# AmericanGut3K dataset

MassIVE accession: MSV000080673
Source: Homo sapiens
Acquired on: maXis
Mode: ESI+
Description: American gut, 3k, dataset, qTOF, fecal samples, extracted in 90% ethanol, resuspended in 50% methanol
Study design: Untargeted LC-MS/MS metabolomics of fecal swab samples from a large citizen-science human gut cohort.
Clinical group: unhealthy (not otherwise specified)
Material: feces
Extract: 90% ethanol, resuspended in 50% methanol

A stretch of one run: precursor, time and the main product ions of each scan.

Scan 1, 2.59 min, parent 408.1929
VS [>60%] at m/z 408.193.
S [25-60%] at m/z 349.183.
M [5-25%] at m/z 350.192.
W [<5%] at m/z 349.120.

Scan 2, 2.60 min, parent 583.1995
VS [>60%] at m/z 583.202.
M [5-25%] at m/z 124.998,149.135,197.083,219.142,263.077,271.029,283.070,283.114,297.078,310.974,311.150,311.218,323.064,334.796,421.274,451.350,463.272,464.248,467.163,477.937,481.258,538.650,567.270,579.011,580.230.
W [<5%] at m/z 193.032,342.064.

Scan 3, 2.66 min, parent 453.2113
VS [>60%] at m/z 451.215.
S [25-60%] at m/z 453.212.
M [5-25%] at m/z 393.210.

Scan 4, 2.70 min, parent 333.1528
VS [>60%] at m/z 333.154.
S [25-60%] at m/z 331.174.
M [5-25%] at m/z 199.096,202.995,235.044,273.133,331.217.
W [<5%] at m/z 89.061,221.028,227.194,243.119,251.024,251.103,286.022,291.041,330.918.

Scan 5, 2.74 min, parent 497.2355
VS [>60%] at m/z 495.241,497.236.

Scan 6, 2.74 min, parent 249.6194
VS [>60%] at m/z 205.092,207.056,227.104.
S [25-60%] at m/z 161.066,183.080,189.043,233.071.
M [5-25%] at m/z 89.064,126.045,132.055,138.042,145.021,154.071,159.028,161.012,162.918,163.028,181.037,184.085,196.086,204.111,207.103,208.059,208.943,218.100,225.065,234.068,247.086.

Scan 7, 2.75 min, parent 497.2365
VS [>60%] at m/z 495.242.
S [25-60%] at m/z 497.236.
M [5-25%] at m/z 437.240.

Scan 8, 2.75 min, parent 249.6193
VS [>60%] at m/z 227.105.
S [25-60%] at m/z 163.028,207.053,233.071.
M [5-25%] at m/z 89.061,106.030,126.044,135.106,145.018,161.066,164.029,174.074,181.045,183.082,189.042,196.090,205.095,218.100,226.856,228.108.
W [<5%] at m/z 119.000,139.051,154.071,157.064,160.056,162.067,169.078,225.070.

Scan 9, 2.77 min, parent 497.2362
VS [>60%] at m/z 495.241.
M [5-25%] at m/z 437.236,497.235.

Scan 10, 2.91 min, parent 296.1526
VS [>60%] at m/z 296.153.
S [25-60%] at m/z 294.150.
M [5-25%] at m/z 89.059,132.958,141.061,146.020,149.039,155.065,170.977,176.985,204.087,217.089,218.992,220.095,240.119,249.149,251.122,253.076,254.890,267.859,272.129,276.756,277.096,285.843.

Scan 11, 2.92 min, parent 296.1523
VS [>60%] at m/z 296.152.
M [5-25%] at m/z 133.089,145.019,161.858,177.084,179.959,184.005,194.074,251.114,281.078,294.160.
W [<5%] at m/z 118.849,141.125,143.016,155.073,181.044,187.021,189.112,191.997,195.065,196.977,208.048,219.103,222.966,234.168,253.077,272.136.

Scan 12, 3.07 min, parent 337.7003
VS [>60%] at m/z 89.059.
S [25-60%] at m/z 133.085,144.078,166.090,188.106,233.072,277.097,329.186.
M [5-25%] at m/z 90.063,161.067,163.028,177.112,182.992,189.047,196.076,207.053,210.116,221.135,227.104,232.129,251.081,254.143,262.134,265.166,293.145,316.154,321.124,329.685.
